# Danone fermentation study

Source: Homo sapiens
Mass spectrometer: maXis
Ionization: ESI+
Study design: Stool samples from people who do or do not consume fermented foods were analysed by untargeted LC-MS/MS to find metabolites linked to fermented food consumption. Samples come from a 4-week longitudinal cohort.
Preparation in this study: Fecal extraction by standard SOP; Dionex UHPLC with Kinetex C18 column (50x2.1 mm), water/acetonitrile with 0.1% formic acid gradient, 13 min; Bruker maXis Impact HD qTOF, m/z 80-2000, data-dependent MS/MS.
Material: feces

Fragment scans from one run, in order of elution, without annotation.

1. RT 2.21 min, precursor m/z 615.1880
201.7634 2
229.1230 1
279.0897 1
281.0811 1
298.1430 1
301.0727 13
302.0792 1
303.0740 1
304.1776 1
311.1427 1
331.1069 1
336.1523 1
337.1038 100
338.1069 18
339.1136 2
406.9722 1
456.1577 1
610.4672 1

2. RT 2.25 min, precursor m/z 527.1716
128.0653 5
181.0660 4
186.0782 3
220.0708 15
267.1168 4
301.0698 4
329.0880 4
330.0906 4
337.1039 14
383.1363 4
415.1646 4
465.1737 6
467.1514 5
483.1369 3
491.2238 4
524.2429 6
525.1930 3
527.1718 100

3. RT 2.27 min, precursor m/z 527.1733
113.9897 6
121.0666 7
157.0625 6
163.0434 8
167.0331 8
218.1169 6
225.1509 7
226.0852 6
265.1494 7
283.1540 10
327.1904 6
336.8154 6
337.1036 13
338.1119 8
465.1775 10
475.0290 6
525.2399 10
527.1727 100

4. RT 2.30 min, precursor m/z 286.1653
107.0486 6
126.0547 10
128.0729 6
142.0851 8
144.0665 8
163.0746 20
167.0710 30
172.0598 100
173.0642 7
193.0884 6
195.0999 11
213.1130 32
214.1123 5
215.0230 4
240.1664 5
241.1618 4
284.1588 4
286.1680 53

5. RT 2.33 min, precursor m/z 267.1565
99.0445 16
108.0894 9
130.0756 8
131.0869 12
153.1390 11
158.0744 8
161.0930 8
197.1213 11
204.1085 11
207.0540 12
209.1209 12
212.0611 9
212.1019 9
243.0245 9
248.0705 13
249.1101 14
253.0420 8
267.1586 100

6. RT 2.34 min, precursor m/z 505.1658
145.0435 10
147.0482 10
178.9974 10
187.0782 11
260.1286 11
280.1275 12
284.0634 12
284.8835 11
326.1476 11
337.0897 11
338.1195 11
345.0897 10
352.1895 11
391.1472 12
431.1212 12
465.7076 10
503.2209 22
505.1689 100

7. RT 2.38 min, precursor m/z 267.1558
93.0692 2
112.0722 3
121.0416 3
124.0727 4
130.0884 2
134.9970 2
145.0992 2
148.0916 2
152.0668 3
153.1254 2
162.0926 2
197.0116 2
226.1103 3
249.0986 2
250.1197 6
251.0895 4
258.1298 3
267.1557 100

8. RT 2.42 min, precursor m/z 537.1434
132.9939 5
149.0587 6
187.0076 14
205.0168 45
223.0273 75
224.0308 7
225.0164 3
225.1126 4
241.0377 100
242.0402 13
259.0504 20
337.1041 12
371.0810 67
372.0848 12
389.0480 5
389.0914 76
390.0941 9
391.0905 4

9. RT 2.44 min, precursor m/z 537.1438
163.0669 5
167.0669 5
181.0714 4
187.0060 18
205.0190 45
213.1117 5
223.0278 80
224.0281 5
241.0395 93
242.0407 17
259.0468 14
337.1051 15
371.0815 67
372.0798 14
389.0899 100
390.0961 13
534.2281 5
535.1027 11

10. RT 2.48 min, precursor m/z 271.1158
105.0532 13
141.1000 14
147.0213 11
151.1255 25
152.9994 22
184.1702 13
190.0542 12
191.1956 11
211.0715 16
219.0935 15
223.0964 12
229.0134 12
237.1556 19
247.0378 11
265.0394 13
269.1432 23
269.1905 24
271.1118 100

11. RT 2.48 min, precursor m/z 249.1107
93.0688 6
111.0835 8
134.1028 6
153.0644 8
157.0186 6
157.0828 7
158.0840 7
167.1066 6
172.8151 6
173.0613 8
177.0968 7
193.1002 8
204.0812 7
205.1199 7
215.1261 13
227.0462 8
241.0354 14
249.1093 100

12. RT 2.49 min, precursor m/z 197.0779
105.0289 6
116.9293 8
123.0828 9
125.1004 7
127.0498 6
127.1102 7
132.0902 6
136.1200 6
137.0548 6
152.1009 6
154.9479 7
160.1174 5
167.1064 12
171.1018 6
178.0712 5
182.0835 6
194.0933 6
197.0804 100

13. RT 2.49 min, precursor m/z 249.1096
84.0894 6
85.1013 5
117.0906 4
127.0198 6
128.0616 5
129.0164 5
134.0625 8
157.0577 5
159.0965 5
163.0930 5
165.1380 5
174.1157 6
178.0556 6
200.0869 7
214.1224 7
223.0264 5
225.0600 7
249.1104 100

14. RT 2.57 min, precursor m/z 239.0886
84.0820 4
99.0444 4
126.1032 5
135.0396 4
144.0703 4
150.9704 4
153.0830 5
162.0245 4
163.0724 7
163.1243 5
167.0008 4
195.0697 4
199.0671 4
211.1175 6
222.1474 4
233.0013 4
235.0882 11
239.0887 100

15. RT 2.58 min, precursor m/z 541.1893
116.0698 3
181.0478 5
195.1002 4
225.1028 4
267.1572 7
285.1148 4
329.0841 5
337.1039 40
338.1068 5
365.6751 3
479.1846 7
480.1956 6
481.1904 4
523.1790 3
523.2667 7
538.2969 3
539.2609 9
541.1901 100

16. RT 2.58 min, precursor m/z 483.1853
85.0305 10
145.0478 10
159.0823 5
205.0863 32
207.0728 6
207.0995 21
208.1071 8
219.0991 8
249.1136 9
267.1531 6
281.1380 5
299.1465 7
303.1324 8
321.1352 7
331.0799 5
381.1503 5
480.2552 6
481.2614 100

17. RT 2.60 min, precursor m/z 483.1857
115.0393 7
127.0309 5
133.0673 5
145.0490 6
174.0947 5
187.0899 6
205.0860 10
207.1064 13
225.0872 7
255.0891 6
259.1045 6
267.1541 10
268.0804 6
286.1183 5
303.1274 7
480.1801 6
481.2095 6
481.2599 100

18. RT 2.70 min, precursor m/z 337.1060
105.0342 1
110.9754 2
158.9978 1
167.0683 2
189.0072 1
205.0798 1
207.1024 1
208.0513 1
213.0637 1
239.0771 1
249.1104 3
275.0882 1
305.0967 13
314.1001 4
317.1124 1
335.1589 1
335.1864 1
337.1037 100

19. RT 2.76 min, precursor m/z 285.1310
97.0669 3
121.0658 5
132.1056 4
140.1440 3
177.1380 5
190.0633 3
211.0952 5
225.1613 3
229.0468 3
247.0703 3
249.1440 3
249.1707 3
267.1000 3
267.1711 4
279.0006 3
283.1502 5
283.1963 7
285.1307 100

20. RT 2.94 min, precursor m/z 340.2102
80.0566 6
83.0513 5
89.0585 53
90.0611 8
102.0638 13
105.0333 9
124.0806 13
133.0858 36
146.0985 7
155.0995 8
163.0749 26
175.0985 5
177.1111 19
178.1157 7
199.1241 5
213.1028 5
263.1730 5
338.1071 100

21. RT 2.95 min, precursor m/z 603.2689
165.0212 2
181.0510 2
189.0434 1
209.0496 4
227.0594 18
228.0650 1
245.0700 35
246.0743 4
263.0800 38
264.0840 3
265.0827 1
281.0895 3
365.1320 1
415.1633 100
416.1665 24
417.1673 4
433.1737 5

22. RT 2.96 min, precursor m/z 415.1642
163.0388 5
165.1072 4
171.0333 6
189.0420 4
209.0499 16
227.0321 5
227.0589 28
228.0645 3
245.0175 4
245.0699 87
246.0716 10
263.0804 72
264.0809 9
370.1774 3
413.1726 5
413.2151 4
413.2461 3
415.1624 100

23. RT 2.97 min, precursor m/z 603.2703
135.0813 3
181.0454 6
209.0478 6
227.0592 19
245.0684 55
246.0734 3
263.0810 33
264.0813 6
281.0969 4
285.1131 3
365.1348 6
366.1414 3
415.0837 3
415.1649 100
416.1656 26
417.1750 8
433.1742 4
601.2676 5

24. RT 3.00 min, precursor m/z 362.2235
80.0550 17
87.0426 14
89.0594 100
102.0682 8
105.0335 23
107.0480 18
133.0856 92
134.0887 13
137.0589 9
146.0935 28
149.0623 8
155.0981 26
163.0757 53
176.0810 8
176.8735 7
177.1105 51
199.1251 8
281.1060 8

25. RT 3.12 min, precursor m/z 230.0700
77.0382 2
105.0331 60
106.0365 7
145.0177 3
149.0583 19
150.0627 15
160.9904 7
163.0270 8
179.0011 9
180.0047 3
181.0380 6
197.0118 19
207.0549 3
212.0995 4
215.0219 28
216.0241 2
225.0644 7
230.0702 100

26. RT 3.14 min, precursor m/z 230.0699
100.9907 1
105.0328 52
106.0359 9
145.0155 2
149.0596 20
150.0628 17
160.9908 8
163.0277 6
179.0011 13
181.0379 4
197.0126 23
198.0139 2
207.0541 5
212.1022 4
215.0228 29
216.0256 2
225.0629 5
230.0696 100

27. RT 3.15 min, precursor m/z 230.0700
77.0388 3
95.0503 2
105.0334 66
106.0365 11
145.0172 3
149.0590 27
150.0619 13
160.9916 13
163.0269 12
179.0007 15
181.0406 6
197.0115 25
207.0560 7
212.0976 4
215.0222 37
225.0638 5
226.0679 2
230.0697 100

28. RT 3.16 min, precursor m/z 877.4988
87.0429 2
133.0610 2
133.0847 2
159.0824 1
181.0496 1
297.1476 2
369.0102 1
378.1808 1
467.2339 2
494.1864 1
602.0601 1
617.3495 1
830.3111 2
840.3969 1
873.5484 3
874.5525 3
875.4708 1
877.4976 100

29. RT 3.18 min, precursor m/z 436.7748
89.0597 44
127.0434 12
133.0848 100
166.0889 21
177.1128 37
199.1295 28
219.0678 44
221.1372 21
233.0725 21
234.0786 15
273.0955 12
282.0860 20
283.0263 20
401.2224 14
416.2363 12
428.2565 20
434.2004 12
435.2321 17

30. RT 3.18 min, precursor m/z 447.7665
89.0591 63
133.0846 51
144.0780 53
149.0600 72
177.1110 26
188.0992 19
209.1165 19
232.1240 21
233.0779 62
234.0820 100
235.0808 66
243.1533 24
254.1363 30
265.1575 24
269.0914 19
428.2586 21
445.1431 20
447.7695 28

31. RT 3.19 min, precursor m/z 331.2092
105.0345 4
133.0739 2
144.0797 3
149.0582 77
150.0624 3
171.0904 3
184.1123 2
191.0310 2
192.0348 4
215.0283 2
215.1229 2
230.0668 7
233.1327 3
257.1012 3
301.1265 3
314.0215 3
329.1897 6
331.2091 100

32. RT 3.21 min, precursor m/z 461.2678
89.0594 83
133.0844 45
144.0766 17
166.0889 26
175.0962 6
177.1126 37
188.1019 15
199.1264 7
210.1181 11
221.1380 16
232.1321 8
233.0759 21
251.1220 7
251.1625 100
252.1673 14
254.1394 7
459.2925 6
461.2723 6

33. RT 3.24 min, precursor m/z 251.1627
99.0439 9
107.0848 8
131.0871 11
139.0397 8
148.1054 10
159.1156 9
165.1281 8
175.0289 7
176.0608 9
180.0654 8
181.0392 9
192.1729 8
225.8429 9
230.0987 13
236.1640 17
239.0715 8
242.8885 9
251.1619 100

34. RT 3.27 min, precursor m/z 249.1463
79.0564 4
105.0222 3
111.0784 7
133.1022 4
136.1077 4
139.1146 4
161.0452 3
176.1031 3
192.0795 3
192.1158 3
197.0135 9
203.0453 4
204.9893 3
215.0200 5
231.1598 5
232.1165 3
234.9998 3
249.1446 100

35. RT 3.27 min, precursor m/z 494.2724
87.0454 10
89.0584 6
125.0985 8
144.0762 7
184.0753 17
188.1049 8
233.0797 7
254.1467 7
285.0657 12
298.1673 8
359.2076 7
420.1101 7
483.7774 12
491.2568 9
491.7663 20
492.1278 8
492.2695 7
494.2701 100

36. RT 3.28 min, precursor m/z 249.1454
84.9600 6
110.9756 9
117.0892 6
129.0560 6
149.0568 6
171.0510 7
179.0741 7
184.1039 7
192.1050 7
197.0163 6
198.8190 6
214.0753 6
215.0257 10
215.0858 8
232.1663 6
233.0793 8
233.1069 6
249.1459 100

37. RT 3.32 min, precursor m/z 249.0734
101.0411 21
110.1046 18
129.0498 100
147.0985 20
164.0816 27
170.0510 24
176.0452 21
183.0121 25
187.9948 18
196.0561 23
197.0962 21
202.0760 21
207.0309 45
218.1044 20
224.0141 19
231.1040 25
245.0554 23
249.0736 67

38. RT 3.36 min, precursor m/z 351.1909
124.0730 17
131.0711 7
136.0747 22
159.1143 5
164.0698 90
165.0682 5
182.0801 100
183.0828 10
186.9161 5
188.1116 5
205.1305 5
209.0740 7
221.1657 6
235.0926 6
302.0872 7
312.0951 5
349.1638 9
349.2002 16

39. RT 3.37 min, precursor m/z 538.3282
89.0593 72
102.0681 17
117.0892 10
124.0818 21
133.0847 100
155.0996 38
164.1033 8
168.1094 8
177.1118 90
199.1244 27
221.1384 31
222.1397 7
241.0740 6
243.1521 19
265.1637 7
337.1063 18
535.2871 9
536.2900 7

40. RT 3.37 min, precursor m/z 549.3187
89.0600 23
133.0856 28
144.0750 4
166.0908 9
177.1130 18
210.1167 8
221.1385 6
232.1281 11
233.0779 15
243.1526 4
254.1441 7
265.1639 4
276.1533 4
337.1045 100
338.1057 19
435.2157 4
546.8465 4
547.3406 5

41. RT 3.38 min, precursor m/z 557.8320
89.0606 35
133.0858 61
144.0795 33
177.1119 56
178.9955 25
210.1171 36
221.1447 37
232.1340 24
241.0743 29
257.1281 21
349.1660 26
538.3260 21
546.8371 24
547.3323 26
549.3151 100
555.1931 21
555.2845 24
557.8398 87

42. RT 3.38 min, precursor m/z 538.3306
89.0584 82
124.0796 19
133.0851 100
134.0871 20
155.0981 12
177.1125 99
199.1232 23
219.1228 9
221.1400 33
243.1535 14
265.1654 14
337.1066 22
342.2147 9
365.1375 9
498.4802 9
535.2515 12
535.2860 17
536.2910 12

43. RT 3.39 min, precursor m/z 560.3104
89.0595 21
133.0815 9
161.0594 7
167.0845 7
232.1380 8
247.0865 8
309.1941 6
337.0994 8
338.1008 7
347.1875 9
351.2047 6
459.1901 8
549.8302 9
557.1983 7
557.3044 24
557.8451 10
558.3093 13
560.3129 100

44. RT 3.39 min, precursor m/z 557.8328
89.0582 79
133.0871 100
144.0776 56
177.1094 87
188.1040 67
221.1364 44
233.0759 49
239.1345 40
254.1439 70
349.1925 80
549.2999 46
549.3315 40
555.1450 40
555.2823 74
556.1960 40
556.2346 45
556.2746 40
557.8344 71

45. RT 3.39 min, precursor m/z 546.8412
89.0591 6
133.0871 5
163.0407 2
177.1134 7
178.1170 2
180.1018 2
188.1058 3
210.1117 2
233.0775 15
233.1191 2
243.1450 3
337.1046 100
338.1064 12
339.1107 3
417.2614 3
544.1855 2
544.2851 2
544.8085 4

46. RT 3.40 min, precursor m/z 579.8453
89.0591 76
133.0870 76
144.0776 30
163.0800 15
181.0477 22
199.0907 18
232.1283 21
267.1576 40
337.1071 49
338.1064 24
569.3636 18
571.3279 45
571.7769 16
571.8387 51
577.3633 22
577.8820 24
578.2894 21
579.8470 100

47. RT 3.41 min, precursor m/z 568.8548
89.0593 65
133.0851 100
144.0773 10
166.0919 24
177.1120 43
178.1131 11
184.0778 17
188.1048 40
199.1252 12
210.1158 11
232.1313 24
276.1519 17
331.2018 13
337.0972 11
371.2242 12
567.3061 14
567.3497 17
568.8579 29

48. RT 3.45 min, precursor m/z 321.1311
120.0792 7
123.0457 6
131.0842 7
137.0557 5
145.0519 6
148.0824 8
162.0787 7
197.0235 5
209.1504 6
225.1461 6
227.0886 7
230.1687 5
237.0748 7
273.0720 6
273.1987 6
286.2163 6
303.1708 11
321.1328 100

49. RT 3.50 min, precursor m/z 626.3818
87.0405 20
89.0585 76
107.0682 17
133.0850 100
155.0980 23
163.0743 18
177.1121 75
206.0509 14
221.1346 51
243.1491 17
265.1616 16
283.1751 12
285.0694 19
287.1718 16
311.1798 15
343.1606 14
366.1736 13
399.1270 13

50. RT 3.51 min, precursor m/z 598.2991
184.0734 100
185.0685 9
186.0782 6
197.0518 5
209.1393 5
210.0851 7
221.1208 7
307.1644 6
337.1026 14
344.1599 6
345.1695 13
353.1859 7
407.0629 14
470.2515 9
551.6212 6
595.3488 46
596.3151 7
598.3025 96

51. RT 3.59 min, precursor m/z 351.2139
81.0677 2
99.0797 2
105.0331 2
147.1042 2
165.0607 2
180.0163 2
237.0604 2
265.0914 2
283.2282 2
285.1892 3
303.2027 4
304.2015 2
331.1953 4
333.2033 2
349.1595 27
349.1971 10
349.2349 2
351.2130 100

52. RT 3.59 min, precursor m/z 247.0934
94.0764 10
99.9880 6
108.0570 5
125.0953 5
133.0291 5
163.0334 7
163.0748 7
174.0778 5
178.0401 9
187.0311 6
192.9938 6
193.1597 8
204.0291 5
211.1125 5
219.9184 6
229.0720 5
229.1647 9
247.0933 100

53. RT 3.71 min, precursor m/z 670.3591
134.0634 5
163.0765 6
211.0667 6
259.1497 6
304.1806 10
333.1987 6
337.1100 9
350.7068 5
379.2169 5
422.1219 5
422.2065 100
423.2091 24
424.2176 13
443.1616 6
546.2773 15
667.2817 6
668.3894 7
670.3605 94

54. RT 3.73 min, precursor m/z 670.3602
176.1029 10
208.1487 10
247.1170 11
267.0760 13
271.1359 9
335.1817 11
361.1890 14
374.1428 10
414.1200 9
422.1511 11
422.2104 66
423.2120 43
424.2260 12
546.2579 15
546.2883 15
609.1953 10
668.3722 13
670.3578 100

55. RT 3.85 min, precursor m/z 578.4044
102.0664 8
143.1028 6
173.1344 8
194.0969 14
197.0483 6
261.1098 59
262.1138 11
263.1163 6
268.1619 7
337.1039 100
338.1079 31
340.1160 6
365.1386 49
366.1405 9
576.2055 7
576.2610 6
576.3171 12
578.4052 24

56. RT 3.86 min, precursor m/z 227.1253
105.0416 7
109.0930 5
111.0567 5
127.1090 4
149.0600 21
157.0507 5
162.0431 7
166.0757 5
169.1239 5
173.0385 5
180.0878 6
180.1419 21
204.1633 6
208.1070 5
209.1501 12
214.0940 9
216.1117 5
227.1248 100

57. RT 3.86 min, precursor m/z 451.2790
135.0438 5
149.0548 6
157.0622 12
163.0752 8
185.1162 5
217.1415 5
231.1539 5
261.1048 13
344.6721 7
349.0543 7
368.8794 5
393.2256 6
395.2911 7
405.2651 7
430.3366 5
431.3144 6
449.2478 18
451.2767 100

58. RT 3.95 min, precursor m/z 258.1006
105.0325 18
117.0895 8
154.0758 5
160.9921 6
163.0755 21
164.0774 17
165.0853 5
173.0493 4
179.0025 20
191.0548 4
197.0119 27
197.0835 30
206.0855 12
209.0692 10
215.0221 55
216.0222 4
240.1324 4
258.1019 100

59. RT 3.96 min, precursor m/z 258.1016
105.0332 19
106.0362 4
117.0917 6
118.0926 5
145.0697 3
160.9908 9
163.0747 10
164.0782 15
179.0026 18
191.0588 4
197.0121 36
197.0829 25
206.0882 16
209.0663 8
215.0226 48
216.0262 3
240.1311 4
258.1017 100

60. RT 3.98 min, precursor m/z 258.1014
105.0331 11
106.0363 3
117.0902 3
145.0683 4
160.9917 8
163.0746 15
164.0774 12
166.0572 3
179.0014 13
191.0562 3
197.0133 25
197.0831 22
206.0878 14
209.0673 5
215.0224 30
216.0272 4
239.1277 3
258.1014 100

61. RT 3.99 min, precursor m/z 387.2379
81.0683 9
97.1021 9
125.0948 16
171.1011 35
189.1110 18
217.1346 8
229.1466 12
253.0090 9
265.1448 9
266.0844 20
269.1419 8
293.0441 17
311.0579 10
369.1775 10
371.1845 10
385.2555 24
385.2842 14
387.2410 100

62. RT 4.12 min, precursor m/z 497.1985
117.0699 5
133.0992 3
209.1480 3
257.1123 3
259.0542 3
259.0930 87
260.0946 19
261.0362 4
261.1092 100
262.1140 10
317.1342 3
377.1547 2
437.1776 7
480.2838 3
495.2234 2
495.2706 3
495.3079 3
497.2009 39

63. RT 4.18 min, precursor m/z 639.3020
175.1065 10
229.1335 9
281.0906 9
293.1715 8
301.1532 44
303.1576 10
327.1245 8
329.1505 10
337.1038 17
357.1727 11
413.1708 15
429.1693 34
431.1791 21
449.9694 9
516.2372 9
623.3087 10
637.3963 8
639.3046 100

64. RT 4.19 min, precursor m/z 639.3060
228.1138 6
297.1390 6
301.1550 24
302.1540 7
315.8478 5
323.1809 13
329.1496 6
337.0992 6
393.3351 5
399.0669 5
429.1655 11
432.1863 8
451.1643 6
516.2377 9
540.3322 6
636.3801 11
637.3705 8
639.3004 100

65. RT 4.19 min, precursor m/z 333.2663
81.0706 5
95.0834 4
119.0851 3
123.0827 4
123.1153 4
125.1007 3
149.0596 100
150.0629 18
158.1078 3
163.1141 3
173.1331 3
177.0883 6
195.0985 4
279.2307 24
297.2419 6
314.2651 5
331.1914 3
331.2260 9

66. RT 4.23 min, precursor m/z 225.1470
87.0425 41
98.0622 53
99.0424 41
107.0806 50
117.9615 42
118.0432 52
151.1098 59
153.0571 44
155.1038 72
160.9090 55
165.0834 45
171.0275 50
203.0651 69
203.1165 42
204.1151 48
207.0538 44
207.1431 100
214.1023 42

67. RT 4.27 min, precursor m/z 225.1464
83.0851 5
85.0495 5
86.0989 5
105.0304 5
133.0341 8
140.1089 6
150.0969 5
172.1130 5
189.1279 7
190.9593 5
193.0971 10
194.1072 10
202.1047 19
203.1126 7
211.0782 6
212.1101 5
215.9451 5
225.1445 100

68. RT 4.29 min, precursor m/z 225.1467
96.0886 5
133.0930 5
137.0648 5
137.9722 5
139.1099 6
151.1132 4
162.1376 5
181.0872 5
181.1290 4
184.0918 11
193.1039 7
194.0558 4
198.9718 4
201.9680 4
202.1128 8
207.1384 12
207.8303 4
225.1459 100

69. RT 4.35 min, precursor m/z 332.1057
95.0845 3
105.0326 9
109.0951 2
140.0144 24
141.0138 4
149.0595 100
150.0623 9
177.0305 20
199.0603 2
246.1657 3
284.0363 3
285.1482 3
295.2216 4
308.9868 3
311.2355 2
314.2745 3
330.2867 3
332.1067 57

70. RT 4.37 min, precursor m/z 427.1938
117.0913 19
145.0493 9
147.0467 14
149.0593 100
150.0668 15
155.0908 7
275.1275 12
276.1286 7
285.0599 9
293.1016 7
303.1414 8
351.1427 8
385.0058 9
409.2668 11
411.2169 8
425.1548 12
425.2325 12
425.2743 16

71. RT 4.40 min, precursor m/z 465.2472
97.0982 10
120.0826 12
136.0749 11
246.1445 10
249.1108 29
261.1085 12
323.1554 8
343.1795 10
367.2782 8
408.2174 8
427.2864 15
429.2960 15
451.2317 10
451.3195 11
462.2838 9
463.2523 22
463.3040 14
465.2443 100

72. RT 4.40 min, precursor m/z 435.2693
241.1096 7
284.2204 6
293.0727 7
297.1488 6
329.0488 13
374.2021 7
379.2960 7
397.3076 6
398.2870 7
415.2410 8
415.3243 6
418.2174 8
418.2515 8
432.3136 6
433.1869 12
433.2492 38
433.3057 7
435.2701 100

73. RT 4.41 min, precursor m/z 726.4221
184.0717 7
237.1481 5
265.1584 5
313.1850 6
337.0895 7
353.2256 6
383.1403 6
429.2229 6
478.2090 9
478.2695 100
479.2742 46
480.2747 9
602.3468 12
604.3455 6
611.4020 6
723.3857 7
724.4614 5
726.4234 100

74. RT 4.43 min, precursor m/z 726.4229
239.1509 7
250.0755 9
255.1521 6
344.2133 6
347.2222 7
385.1811 6
417.2270 8
418.2583 6
434.2865 6
477.2626 7
478.2666 85
479.2777 47
545.0739 9
602.3400 7
724.2952 6
724.3578 6
724.4467 7
726.4255 100
